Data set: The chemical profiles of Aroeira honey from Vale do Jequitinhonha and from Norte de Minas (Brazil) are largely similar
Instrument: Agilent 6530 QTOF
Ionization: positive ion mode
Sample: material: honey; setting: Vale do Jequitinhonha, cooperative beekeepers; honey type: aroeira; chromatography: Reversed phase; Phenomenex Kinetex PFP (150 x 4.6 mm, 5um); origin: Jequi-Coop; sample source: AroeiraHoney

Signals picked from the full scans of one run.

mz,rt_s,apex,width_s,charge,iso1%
110.069,360,1.3e3,5,-,-
338.125,361,1.6e3,8,-,-
140.955,361,1.5e3,9,-,-
441.296,361,1.3e3,19,-,-
109.943,361,1.8e3,2,-,-
245.076,361,1.4e3,6,-,-
122.096,362,3.4e3,4,-,-
297.239,362,3.0e3,7,-,-
315.157,362,2.8e3,5,-,-
329.172,362,2.4e3,9,-,-
122.967,362,1.9e3,23,-,-
279.159,362,1.8e3,14,-,-
371.316,362,1.1e3,9,-,-
121.028,362,3.4e3,4,-,-
216.122,362,1.2e3,18,-,-
133.064,362,1.1e3,10,-,-
109.100,363,1.4e3,4,-,-
266.103,363,2.0e3,3,-,-
161.060,364,2.3e3,12,-,-
393.297,364,2.1e3,16,1,41
236.149,364,1.1e3,15,-,-
943.992,364,1.6e3,5,-,-
178.123,364,1.3e3,6,-,-
166.122,365,1.4e3,5,-,-
159.066,365,1.4e3,3,-,-
126.948,365,1.2e3,4,-,-
126.967,365,1.1e3,13,-,-
265.020,365,1.5e3,4,-,-
116.932,366,1.8e3,4,-,-
308.113,366,1.5e3,7,-,-
511.191,366,1.4e3,5,-,-
179.070,366,1.3e3,15,-,-
114.950,366,1.1e3,4,-,-
391.284,367,3.3e3,24,1,30
273.185,367,1.4e3,14,-,-
162.054,368,1.2e3,5,-,-
152.903,368,1.2e3,4,-,-
121.029,369,2.4e3,3,-,-
414.269,369,1.9e3,68,-,-
135.044,369,1.7e3,28,-,-
180.102,369,1.8e3,5,-,-
350.084,369,1.5e3,5,-,-
126.949,369,1.4e3,11,-,-
490.191,370,4.0e3,7,1,25
282.122,370,2.2e3,5,-,-
150.077,370,1.9e3,3,-,-
324.144,370,1.2e3,4,-,-
441.802,371,1.2e3,16,-,-
365.131,371,1.5e3,4,-,-
158.998,371,1.4e3,8,-,-
194.117,372,3.5e3,20,-,-
381.143,372,2.2e3,18,-,-
188.081,372,1.1e3,4,-,-
173.071,373,4.4e3,5,-,-
318.153,373,1.4e3,5,-,-
303.148,373,1.1e3,6,-,-
371.315,373,1.1e3,6,-,-
158.060,374,1.4e3,9,-,-
393.297,374,2.1e3,21,1,29
339.154,374,1.2e3,4,-,-
351.120,375,4.8e3,5,-,-
250.091,375,1.5e3,5,-,-
137.963,375,1.3e3,52,-,-
220.096,375,4.5e3,5,-,-
244.097,375,3.9e3,3,-,-
107.049,375,2.0e3,5,-,-
280.117,375,1.5e3,11,-,-
412.214,375,1.3e3,4,-,-
252.058,375,1.1e3,5,-,-
274.108,376,3.6e3,5,-,-
174.089,376,2.2e3,5,-,-
372.103,376,1.9e3,3,1,23
330.144,376,1.5e3,6,-,-
275.109,376,1.3e3,6,-,-
166.086,377,2.9e3,5,-,-
131.070,377,2.0e3,4,-,-
365.105,377,1.5e3,11,-,-
142.066,377,1.1e3,6,-,-
143.072,378,3.2e3,5,-,-
115.053,378,1.8e3,4,-,-
136.077,378,1.5e3,5,-,-
159.067,378,1.5e3,4,-,-
323.123,379,2.4e3,4,-,-
117.059,379,1.4e3,5,-,-
110.006,380,1.8e3,4,-,-
265.023,380,1.7e3,53,-,-
126.967,380,1.7e3,4,-,-
159.092,380,1.7e3,3,-,-
244.942,380,1.6e3,21,-,-
339.154,380,2.7e3,6,1,18
170.996,380,1.3e3,8,-,-
140.960,381,1.1e3,8,-,-
106.065,382,5.2e3,4,-,-
113.963,382,2.7e3,30,-,-
121.028,382,2.5e3,9,-,-
140.956,382,2.0e3,7,-,-
104.009,383,1.1e3,14,-,-
311.072,383,1.4e3,4,-,-
152.902,383,1.3e3,29,-,-
193.929,383,1.3e3,8,-,-
